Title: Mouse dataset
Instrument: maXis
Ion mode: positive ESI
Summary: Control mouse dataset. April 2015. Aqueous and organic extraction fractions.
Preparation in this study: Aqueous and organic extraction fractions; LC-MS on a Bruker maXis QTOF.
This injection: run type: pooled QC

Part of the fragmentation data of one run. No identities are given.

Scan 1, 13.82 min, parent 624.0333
455.9875;4.0
475.9911;4.1
477.9890;5.4
540.0053;16.0
558.0155;7.6
622.0289;100.0

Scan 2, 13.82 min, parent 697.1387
191.9040;9.2
252.8819;9.5
401.2621;10.4
489.3002;9.8
509.3116;9.5
510.9028;9.9
647.4864;9.0
693.7090;9.0
695.2078;9.9
697.1381;100.0

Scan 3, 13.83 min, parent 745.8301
150.0947;14.3
166.0899;16.8
342.9268;17.7
410.2661;14.8
621.3806;14.1
685.9310;16.8
693.1277;14.3
743.9934;23.3
744.2256;15.2
745.8344;100.0

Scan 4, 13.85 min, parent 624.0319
477.9886;6.1
540.0062;10.9
558.0135;4.3
622.0287;100.0

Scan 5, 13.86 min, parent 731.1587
108.0873;15.1
184.0734;57.8
447.2879;15.1
454.0447;16.0
563.3889;16.9
603.4075;17.6
720.8278;18.0
728.4567;23.8
729.5153;16.4
731.1558;100.0

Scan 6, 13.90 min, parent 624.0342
393.9700;4.1
475.9937;4.9
477.9901;5.3
540.0065;15.6
558.0176;4.8
622.0294;100.0

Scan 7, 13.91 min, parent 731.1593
98.9925;10.1
184.0737;19.3
393.2416;10.5
410.2662;9.9
466.2808;10.2
641.9329;10.2
686.2126;12.3
691.1900;10.8
728.9752;11.2
731.1602;100.0

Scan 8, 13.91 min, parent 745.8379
184.0702;14.7
215.1425;14.3
381.2266;13.6
433.2589;13.8
574.3762;12.8
584.3921;13.0
726.5140;14.0
734.5020;16.8
737.0338;13.6
745.8354;100.0

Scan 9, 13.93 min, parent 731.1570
284.8071;13.6
357.8951;11.6
364.7613;10.6
400.2662;10.4
465.9543;11.8
603.7471;10.1
687.4593;10.9
727.2117;14.4
729.4679;17.2
731.1567;100.0

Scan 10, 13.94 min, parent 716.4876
263.1627;16.2
322.2055;16.7
369.7845;24.8
384.7397;17.7
395.2610;16.5
464.2203;19.5
563.3873;20.5
574.8819;16.7
674.9772;22.8
716.4805;100.0

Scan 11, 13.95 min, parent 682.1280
137.1071;8.3
229.8109;8.1
247.8246;9.5
433.7767;8.1
455.9556;8.5
585.3602;8.6
638.1564;9.5
663.6752;8.1
678.4743;8.1
682.1257;100.0

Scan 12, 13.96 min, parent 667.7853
177.1166;11.6
338.7308;11.9
384.7825;11.0
417.7372;11.8
447.2559;13.6
448.3171;12.3
622.0236;14.8
655.7978;14.3
665.9587;12.1
667.7852;100.0

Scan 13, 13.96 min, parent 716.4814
146.9368;12.9
438.2888;11.3
460.2920;11.9
489.7408;11.7
493.3236;11.3
648.1093;11.3
648.7631;11.7
694.9465;13.4
714.0314;11.9
716.4815;100.0

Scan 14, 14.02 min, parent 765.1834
384.7397;8.4
394.7784;8.3
395.9062;8.7
438.2682;8.3
461.9375;8.3
516.9893;8.8
745.8616;8.7
751.5142;8.6
762.0040;8.9
765.1829;100.0

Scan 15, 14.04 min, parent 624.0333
475.9899;4.0
477.9918;5.2
540.0062;11.9
558.0175;4.4
622.0287;100.0

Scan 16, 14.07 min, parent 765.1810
157.1043;22.2
272.1687;22.2
342.7648;38.8
489.3052;22.5
518.3298;24.0
563.3922;29.5
642.9116;24.6
722.9597;29.5
736.7369;24.3
765.1810;100.0

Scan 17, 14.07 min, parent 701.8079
157.1018;13.5
292.1608;13.1
409.2753;12.7
527.8384;14.3
591.8839;13.5
663.9627;14.1
699.9446;36.4
700.1976;12.5
700.2355;18.1
701.8088;100.0

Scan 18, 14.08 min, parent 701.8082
137.1002;9.3
214.9471;8.8
261.1359;9.9
432.2654;9.0
628.7699;9.8
685.9470;9.7
698.9380;11.7
699.5673;8.8
700.1968;15.6
701.8082;100.0

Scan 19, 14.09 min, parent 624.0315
477.9905;6.7
540.0053;14.7
622.0286;100.0

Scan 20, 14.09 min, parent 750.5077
132.9858;9.9
133.1143;9.9
380.7489;9.7
389.2265;10.0
454.9577;10.6
473.9836;10.8
641.4743;9.5
710.9589;16.8
747.4895;9.9
750.5103;100.0

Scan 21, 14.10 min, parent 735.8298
108.0854;17.1
248.1633;14.7
409.9278;16.7
512.0013;16.0
624.4208;14.7
667.4442;14.7
696.0019;18.6
699.9769;22.3
733.7742;16.5
735.8301;100.0

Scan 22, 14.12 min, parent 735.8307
431.2850;8.9
494.3321;9.1
505.3386;11.4
622.4229;10.0
667.4439;8.2
667.7678;10.5
699.4554;8.9
699.9397;8.9
716.4692;8.5
735.8335;100.0

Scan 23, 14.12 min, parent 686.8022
108.0874;9.7
137.1094;8.5
215.1425;7.5
284.8151;8.1
352.9573;7.8
449.2448;8.1
667.4365;11.7
675.1838;8.8
677.4767;7.7
686.7927;100.0

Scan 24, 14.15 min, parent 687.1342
262.1306;6.7
336.9459;7.5
342.2197;7.5
448.3048;10.7
468.2900;7.1
596.7064;8.0
667.7942;8.7
675.1893;6.6
683.9900;7.3
687.1319;100.0

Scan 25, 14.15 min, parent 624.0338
413.9765;4.3
477.9895;7.2
540.0067;12.4
622.0281;100.0

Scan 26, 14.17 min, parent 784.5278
163.0035;10.3
467.3260;12.8
554.3680;14.3
558.6924;10.3
583.8841;13.3
750.9855;11.6
765.0342;11.3
770.0024;11.2
782.5228;12.1
784.5289;100.0

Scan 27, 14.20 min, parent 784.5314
157.0968;9.3
396.0963;8.9
553.0147;8.9
600.3972;8.6
687.4542;9.2
747.4987;8.9
769.5548;10.0
769.7480;8.6
782.5322;16.3
784.5254;100.0

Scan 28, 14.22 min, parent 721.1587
108.0834;11.9
302.7043;13.1
357.2741;11.9
380.7486;13.5
526.3761;12.3
701.4648;13.9
704.6497;11.9
718.2498;13.1
719.4778;15.6
721.1547;100.0

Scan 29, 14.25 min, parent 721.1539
175.1304;9.2
389.2641;8.9
417.1233;7.3
460.8003;11.5
657.4094;8.2
681.7050;6.9
703.4561;6.9
704.7763;7.7
717.5403;8.1
721.1572;100.0

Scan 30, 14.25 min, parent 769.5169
313.6921;12.8
468.3027;14.4
563.6754;12.9
714.5314;17.7
725.6987;13.9
750.9904;13.5
753.7495;14.4
767.7322;12.9
767.9580;13.9
769.5165;100.0
